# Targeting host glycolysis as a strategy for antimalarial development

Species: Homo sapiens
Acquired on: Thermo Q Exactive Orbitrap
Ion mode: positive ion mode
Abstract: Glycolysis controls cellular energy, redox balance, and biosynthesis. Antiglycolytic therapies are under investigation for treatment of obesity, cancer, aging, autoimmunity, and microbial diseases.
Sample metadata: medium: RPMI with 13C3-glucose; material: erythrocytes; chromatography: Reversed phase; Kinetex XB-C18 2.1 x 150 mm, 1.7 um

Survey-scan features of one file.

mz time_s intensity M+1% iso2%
143.107 72 3.5e5 - -
111.081 72 3.4e5 - -
129.091 72 3.3e5 - -
79.022 73 4.5e8 - -
144.102 73 3.5e7 - -
160.133 73 1.2e7 8 -
192.160 73 5.4e6 - -
203.139 73 2.2e6 - -
186.113 73 1.8e6 - -
260.053 73 1.1e6 - -
172.133 73 7.7e5 - -
204.123 73 4.3e7 10 -
241.155 73 2.4e7 15 -
72.082 73 2.0e7 5 -
229.155 73 1.4e7 - -
218.139 73 1.1e7 10 -
123.044 73 4.6e6 - -
375.224 73 4.5e6 - -
230.096 73 4.2e6 - -
134.027 73 3.5e6 - -
262.129 73 2.9e6 - -
205.119 73 2.1e6 - -
262.165 73 1.9e6 - -
215.139 73 1.3e6 - -
174.149 73 9.7e5 - -
246.091 73 8.7e5 - -
200.128 73 6.7e5 - -
132.102 74 1.8e8 7 -
81.018 74 1.3e8 - -
86.097 74 6.0e7 6 -
101.004 74 4.6e7 2 5
123.056 74 3.6e7 6 -
182.081 74 2.7e7 10 -
150.059 74 1.9e7 - -
136.076 74 1.0e7 - -
165.055 74 6.1e6 - -
133.032 74 4.3e6 - -
116.978 74 4.0e6 - -
210.116 74 3.1e6 - -
179.017 74 2.4e6 - -
104.054 74 1.9e6 - -
119.050 74 1.5e6 - -
153.139 74 1.1e6 - -
370.201 74 1.1e6 - -
223.944 74 6.6e5 - -
166.087 74 8.2e6 10 -
120.081 74 7.0e6 - -
507.355 74 3.8e6 - -
890.884 74 2.1e6 - -
797.950 74 2.0e6 - -
890.765 74 2.0e6 - -
890.648 74 1.6e6 - -
658.436 74 1.4e6 - -
145.988 74 1.1e6 - -
838.829 74 9.9e5 - -
88.040 74 5.2e5 - -
376.260 75 8.1e6 23 -
414.216 75 5.0e6 21 -
757.452 75 4.7e6 - -
688.412 75 4.1e6 - -
188.071 75 3.1e6 - -
689.184 75 2.1e6 - -
398.242 75 2.1e6 - -
205.098 75 1.5e6 - -
842.501 75 1.3e6 - -
890.532 75 9.9e5 - -
659.260 75 9.0e5 - -
176.009 75 8.0e5 - -
757.152 76 4.6e6 41 -
841.111 76 3.5e6 49 -
722.098 76 2.4e6 - -
842.277 76 2.0e6 - -
798.055 76 1.8e6 - -
688.775 76 1.5e6 - -
797.684 76 1.5e6 - -
840.449 76 8.1e5 - -
838.110 76 6.8e5 - -
79.012 76 5.2e5 - -
721.336 76 5.9e6 - -
757.352 76 5.4e6 25 -
797.317 76 2.7e6 - -
722.049 76 2.3e6 - -
841.056 76 2.2e6 146 -
797.999 76 1.9e6 - -
757.002 76 1.5e6 - -
757.903 76 1.5e6 - -
796.790 76 1.4e6 - -
840.502 76 1.3e6 - -
842.446 76 1.3e6 - -
797.740 76 1.1e6 - -
842.556 76 1.1e6 - -
720.573 76 7.7e5 - -
757.302 77 6.8e6 20 -
841.390 77 6.7e6 25 -
757.202 77 6.4e6 39 -
797.160 77 5.8e6 - -
721.144 77 4.8e6 25 -
688.503 77 4.8e6 - -
841.168 77 4.8e6 80 -
796.949 77 4.3e6 - -
